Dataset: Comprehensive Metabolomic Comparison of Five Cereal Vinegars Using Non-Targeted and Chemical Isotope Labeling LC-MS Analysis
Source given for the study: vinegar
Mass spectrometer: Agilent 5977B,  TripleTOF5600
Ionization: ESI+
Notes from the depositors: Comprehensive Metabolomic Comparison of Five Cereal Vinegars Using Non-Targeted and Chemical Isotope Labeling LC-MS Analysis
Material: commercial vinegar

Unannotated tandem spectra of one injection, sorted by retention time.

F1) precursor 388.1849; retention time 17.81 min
{"peakList": {"73.049": 2091, "81.072": 392, "84.048": 300, "101.057": 329, "120.083": 1191, "129.054": 681, "138.090": 2368, "140.102": 774, "140.112": 516, "186.090": 743, "248.982": 945, "249.003": 1031, "250.968": 3538, "257.161": 349, "266.998": 8335, "281.048": 2283, "285.000": 735, "289.126": 556, "342.136": 605, "343.103": 403, "355.067": 10000, "371.095": 2098, "388.183": 429}}

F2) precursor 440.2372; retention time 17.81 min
{"peakList": {"86.098": 9517, "150.060": 7179, "152.111": 9940, "154.114": 1818, "154.124": 10000, "167.061": 4733, "195.055": 8184, "263.136": 4750, "265.194": 9543, "327.127": 2649}}

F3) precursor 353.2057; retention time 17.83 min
{"peakList": {"67.054": 776, "145.098": 4567, "157.075": 3566, "165.074": 2436, "210.146": 2749, "217.060": 8382, "233.048": 5789, "247.068": 4471, "249.070": 5984, "264.076": 3083, "265.094": 4632, "292.085": 4861, "293.094": 1623, "309.099": 10000, "309.122": 6669, "317.200": 5065, "321.072": 8495, "335.160": 5206, "335.227": 5209}}

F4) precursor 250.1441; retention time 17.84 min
{"peakList": {"72.947": 360, "80.051": 1509, "81.034": 1138, "93.061": 813, "94.067": 2045, "106.070": 1302, "108.077": 438, "120.078": 2310, "123.069": 468, "136.069": 492, "136.079": 737, "138.055": 495, "162.084": 536, "164.072": 540, "232.098": 642, "250.143": 10000}}

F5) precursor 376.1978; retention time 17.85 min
{"peakList": {"57.034": 536, "73.049": 911, "91.055": 339, "93.068": 1542, "105.066": 1456, "109.073": 2595, "110.070": 745, "136.100": 1656, "137.069": 1247, "165.135": 456, "193.131": 8140, "201.068": 504, "221.116": 2112, "272.197": 1758, "286.056": 1802, "286.136": 1201, "305.188": 620, "305.240": 620, "313.166": 1885, "330.188": 10000, "330.211": 645, "358.140": 672}}

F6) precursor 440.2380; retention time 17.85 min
{"peakList": {"84.044": 583, "86.099": 590, "152.110": 10000, "154.122": 6905, "224.081": 952, "265.077": 3882, "265.187": 6728, "281.101": 4264, "394.063": 631, "394.185": 2525}}

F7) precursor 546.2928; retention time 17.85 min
{"peakList": {"70.066": 714, "150.084": 299, "150.094": 1494, "173.085": 1764, "173.095": 3203, "178.085": 1871, "270.141": 10000, "330.124": 443}}

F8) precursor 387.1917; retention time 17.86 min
{"peakList": {"91.053": 249, "120.089": 573, "159.084": 1318, "172.071": 685, "175.070": 1901, "181.034": 703, "189.044": 1078, "189.055": 359, "190.055": 720, "217.082": 1539, "239.084": 1616, "247.156": 822, "251.077": 414, "288.122": 5098, "323.141": 1879, "327.101": 1417, "341.160": 482, "367.162": 3003, "369.173": 3513, "387.189": 10000}}

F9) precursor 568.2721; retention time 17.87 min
{"peakList": {"70.065": 617, "72.083": 2504, "109.098": 3080, "183.147": 2994, "211.048": 4818, "258.117": 8291, "292.118": 3780, "511.237": 10000, "511.259": 6670, "511.751": 1667}}

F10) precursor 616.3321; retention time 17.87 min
{"peakList": {"70.065": 1119, "136.073": 488, "182.077": 1298, "197.132": 704, "229.152": 253, "261.122": 1351, "261.133": 270, "279.131": 10000, "376.274": 486, "457.148": 715, "570.195": 798, "598.225": 409, "598.294": 409, "598.349": 409, "616.323": 1245}}

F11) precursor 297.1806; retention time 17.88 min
{"peakList": {"55.057": 494, "68.053": 1053, "73.048": 772, "79.058": 423, "84.046": 1613, "86.056": 265, "86.065": 397, "95.082": 278, "110.097": 2096, "114.053": 508, "133.015": 988, "138.091": 4375, "140.110": 1520, "142.051": 1185, "152.103": 1407, "154.001": 944, "162.973": 364, "170.118": 1116, "176.975": 1139, "178.994": 382, "179.004": 573, "191.002": 3674, "192.982": 793, "198.112": 2869, "205.004": 272, "205.016": 1362, "207.030": 2190, "207.044": 958, "223.039": 426, "248.993": 7910, "251.177": 603, "265.020": 7705, "267.008": 311, "281.054": 10000, "295.120": 1471, "297.180": 2131}}

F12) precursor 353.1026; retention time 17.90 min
{"peakList": {"152.059": 597, "177.068": 515, "178.074": 387, "189.072": 1730, "191.080": 735, "205.057": 831, "218.072": 929, "221.065": 432, "223.075": 434, "232.055": 442, "234.056": 666, "234.073": 814, "245.042": 454, "245.053": 1515, "249.052": 1069, "249.098": 1604, "261.058": 469, "263.070": 1099, "265.050": 473, "265.094": 473, "277.040": 1932, "277.084": 1691, "279.074": 485, "291.103": 1816, "292.079": 1654, "293.078": 663, "294.095": 1327, "303.071": 1432, "307.057": 509, "309.104": 936, "309.122": 1191, "321.075": 1205, "321.088": 1040, "335.104": 1328, "335.196": 531, "353.105": 10000}}

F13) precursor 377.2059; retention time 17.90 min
{"peakList": {"91.050": 360, "99.045": 1127, "103.055": 511, "116.071": 271, "120.080": 10000, "155.089": 470, "159.122": 476, "188.107": 345, "195.060": 527, "200.107": 1691, "218.115": 1672, "264.124": 818, "306.240": 660, "359.145": 1669, "359.261": 954}}

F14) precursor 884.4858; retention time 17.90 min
{"peakList": {"86.097": 257, "185.167": 505, "209.094": 432, "257.156": 415, "271.175": 459, "285.155": 234, "294.180": 544, "299.168": 425, "322.175": 572, "393.250": 1702, "398.240": 252, "421.242": 1816, "464.247": 699, "478.266": 2325, "507.289": 553, "535.235": 307, "535.287": 6685, "560.302": 251, "563.312": 487, "563.334": 407, "578.319": 415, "606.323": 9048, "691.410": 578, "719.408": 10000, "866.440": 352, "866.473": 585}}

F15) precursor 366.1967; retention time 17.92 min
{"peakList": {"91.053": 192, "91.063": 192, "120.078": 660, "320.148": 958, "366.196": 10000}}

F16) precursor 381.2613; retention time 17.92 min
{"peakList": {"148.110": 84, "293.094": 118, "351.260": 967, "381.260": 10000}}

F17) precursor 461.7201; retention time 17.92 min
{"peakList": {"70.070": 124, "152.040": 549, "153.034": 917, "253.122": 1652, "273.125": 1226, "287.117": 1256, "287.137": 503, "322.140": 1198, "322.158": 798, "337.151": 1089, "365.176": 567, "365.189": 1276, "388.179": 2338, "388.197": 876, "461.717": 10000}}

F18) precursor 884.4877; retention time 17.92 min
{"peakList": {"86.098": 323, "185.171": 302, "209.092": 361, "214.115": 392, "228.134": 209, "242.145": 216, "257.167": 267, "271.178": 396, "285.165": 531, "294.181": 916, "299.171": 670, "322.173": 448, "370.244": 445, "375.237": 215, "393.248": 1353, "421.236": 1926, "464.238": 657, "478.254": 2200, "478.277": 1472, "507.290": 1053, "507.317": 624, "533.575": 390, "535.280": 8418, "563.302": 417, "563.320": 479, "563.338": 395, "578.289": 311, "578.342": 356, "588.296": 273, "606.323": 10000, "691.403": 729, "719.347": 423, "719.405": 9570, "866.506": 490}}

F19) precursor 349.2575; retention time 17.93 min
{"peakList": {"57.034": 326, "69.073": 1433, "91.051": 1234, "95.086": 421, "98.984": 1287, "113.094": 458, "119.085": 2352, "151.075": 530, "157.098": 2162, "272.095": 711, "277.210": 9692, "277.232": 718, "295.218": 10000}}

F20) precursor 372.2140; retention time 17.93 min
{"peakList": {"57.072": 869, "71.088": 323, "73.049": 4507, "74.049": 2084, "84.051": 761, "86.098": 1956, "101.061": 385, "129.053": 580, "129.068": 871, "130.052": 2477, "134.011": 665, "147.075": 1627, "149.058": 312, "150.055": 470, "162.104": 976, "198.145": 1079, "198.169": 720, "248.985": 403, "249.974": 404, "249.989": 1718, "250.964": 4453, "251.970": 3225, "266.020": 1875, "266.978": 522, "266.998": 5610, "267.999": 10000, "269.134": 839, "282.050": 1073, "282.068": 429, "286.009": 864, "336.244": 937, "340.038": 1649, "354.922": 963, "355.102": 722, "356.047": 482, "356.067": 7114}}

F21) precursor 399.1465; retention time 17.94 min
{"peakList": {"55.055": 877, "111.041": 1246, "139.041": 930, "175.011": 2086, "204.092": 1690, "240.121": 3666, "241.073": 1836, "279.094": 1317, "286.104": 10000, "297.086": 2717, "337.274": 724, "353.094": 2223, "381.175": 770, "381.189": 1540}}

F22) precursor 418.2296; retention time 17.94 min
{"peakList": {"70.065": 3293, "70.072": 549, "112.078": 1388, "140.070": 1552, "147.043": 1591, "225.124": 2952, "287.156": 10000, "295.099": 4504, "305.146": 6870, "319.109": 2343, "319.132": 2343, "383.117": 2566, "386.086": 3865}}

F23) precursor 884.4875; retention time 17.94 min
{"peakList": {"186.084": 372, "209.085": 226, "271.175": 257, "285.145": 362, "285.162": 395, "294.175": 635, "299.160": 405, "299.178": 405, "334.170": 285, "393.251": 2112, "398.230": 311, "421.236": 1201, "421.254": 400, "464.251": 840, "478.244": 597, "478.269": 1833, "535.256": 1436, "535.283": 5244, "563.300": 926, "563.342": 278, "606.319": 8877, "676.425": 609, "691.409": 771, "719.404": 10000, "866.439": 230, "866.506": 804, "884.489": 2074}}

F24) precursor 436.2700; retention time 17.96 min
{"peakList": {"55.058": 679, "78.032": 202, "99.077": 1595, "124.038": 10000, "125.097": 1152, "161.102": 1163, "171.104": 2096, "225.124": 1031, "418.181": 1405, "418.218": 1405, "436.273": 8608}}

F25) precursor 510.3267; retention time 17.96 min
{"peakList": {"86.095": 4623, "137.080": 3889, "138.062": 3903, "155.105": 4135, "195.134": 1547, "213.135": 6464, "249.085": 3494, "277.207": 3687, "277.225": 3687, "283.190": 9317, "457.196": 4734, "492.239": 7369, "492.291": 4913, "510.327": 10000}}

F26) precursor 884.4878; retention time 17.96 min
{"peakList": {"86.094": 222, "242.118": 991, "257.153": 255, "294.188": 1639, "375.235": 309, "393.249": 474, "421.232": 654, "421.250": 1635, "478.256": 3135, "478.282": 2090, "535.270": 1105, "535.293": 2026, "535.303": 1658, "563.326": 1134, "606.329": 10000, "606.362": 1177, "719.375": 1068, "719.403": 4058, "719.434": 7881, "866.431": 938, "866.493": 2344, "884.487": 2605}}

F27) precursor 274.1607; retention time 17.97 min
{"peakList": {"51.024": 375, "77.041": 2072, "79.056": 466, "93.073": 506, "103.051": 444, "105.070": 4106, "131.096": 601, "150.110": 857, "153.071": 649, "161.133": 222, "170.089": 684, "173.046": 690, "201.045": 10000, "228.099": 1584, "274.164": 6768}}

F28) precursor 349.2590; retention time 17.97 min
{"peakList": {"81.070": 3537, "91.056": 10000, "95.083": 7662, "117.071": 8500, "120.080": 7176, "123.086": 2905, "165.093": 3366, "277.209": 8722, "313.216": 4634}}

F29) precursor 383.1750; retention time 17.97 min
{"peakList": {"112.043": 362, "170.101": 446, "180.108": 459, "208.094": 1479, "265.116": 1113, "365.135": 1306, "383.174": 10000}}

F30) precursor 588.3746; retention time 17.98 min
{"peakList": {"70.065": 2086, "185.159": 1028, "185.170": 206, "213.156": 662, "213.164": 992, "263.135": 10000, "376.208": 1465, "376.227": 3223}}

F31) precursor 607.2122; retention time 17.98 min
{"peakList": {"369.128": 332, "440.137": 1449, "493.132": 384, "607.213": 10000}}

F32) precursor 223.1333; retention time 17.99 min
{"peakList": {"73.051": 560, "75.027": 311, "102.966": 203, "115.006": 373, "117.019": 217, "119.000": 671, "133.014": 1151, "149.019": 310, "160.951": 441, "160.958": 791, "162.969": 749, "164.984": 549, "175.971": 319, "178.998": 215, "189.024": 411, "191.002": 7715, "207.034": 10000, "209.011": 573}}

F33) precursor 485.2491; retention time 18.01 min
{"peakList": {"72.085": 2470, "86.096": 5399, "139.118": 4576, "144.099": 3493, "188.067": 1330, "231.167": 4423, "277.213": 3231, "295.228": 10000, "467.228": 2096}}

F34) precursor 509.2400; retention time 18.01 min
{"peakList": {"70.067": 3709, "213.122": 6468, "277.144": 820, "361.154": 936, "377.000": 956, "473.245": 1071, "491.197": 3274, "509.238": 10000}}

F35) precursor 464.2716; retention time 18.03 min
{"peakList": {"86.095": 558, "120.081": 550, "206.121": 648, "252.123": 3657, "305.190": 3066, "328.147": 363, "333.177": 1373, "351.187": 10000}}

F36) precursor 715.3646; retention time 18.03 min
{"peakList": {"70.068": 334, "86.099": 282, "120.082": 208, "217.134": 2400, "245.130": 1687, "281.093": 287, "281.116": 1016, "291.091": 259, "360.161": 505, "376.991": 332, "378.165": 10000, "435.274": 317, "491.257": 379, "554.320": 582, "554.346": 537, "582.329": 917, "582.356": 367, "715.368": 1322}}

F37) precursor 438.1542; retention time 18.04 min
{"peakList": {"125.053": 2504, "138.054": 2632, "138.061": 1754, "159.045": 3767, "182.034": 4029, "192.104": 3105, "225.091": 3361, "244.104": 7000, "303.147": 2601, "366.164": 10000, "392.150": 5915, "394.171": 7413}}

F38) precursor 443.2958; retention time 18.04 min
{"peakList": {"72.082": 3117, "121.081": 1346, "168.091": 6348, "183.056": 3312, "212.117": 7131, "231.171": 8376, "287.194": 4148, "311.190": 8633, "313.126": 6499, "417.138": 10000}}

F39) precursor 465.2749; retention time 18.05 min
{"peakList": {"70.067": 517, "72.083": 262, "120.079": 1693, "150.082": 379, "159.082": 584, "221.105": 230, "236.092": 712, "236.131": 712, "253.120": 737, "261.112": 499, "275.117": 512, "293.081": 529, "305.124": 810, "305.135": 540, "350.117": 1735, "351.143": 2606, "351.193": 289, "352.199": 3480, "419.176": 1582, "448.210": 981, "465.275": 10000}}

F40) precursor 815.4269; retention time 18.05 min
{"peakList": {"217.131": 4580, "322.168": 1395, "332.144": 1180, "442.214": 2178, "460.206": 10000, "460.235": 1667, "469.253": 1684, "591.302": 4094, "591.323": 8504, "623.301": 1293, "666.300": 669, "666.326": 2005, "666.357": 2674, "684.298": 4744}}
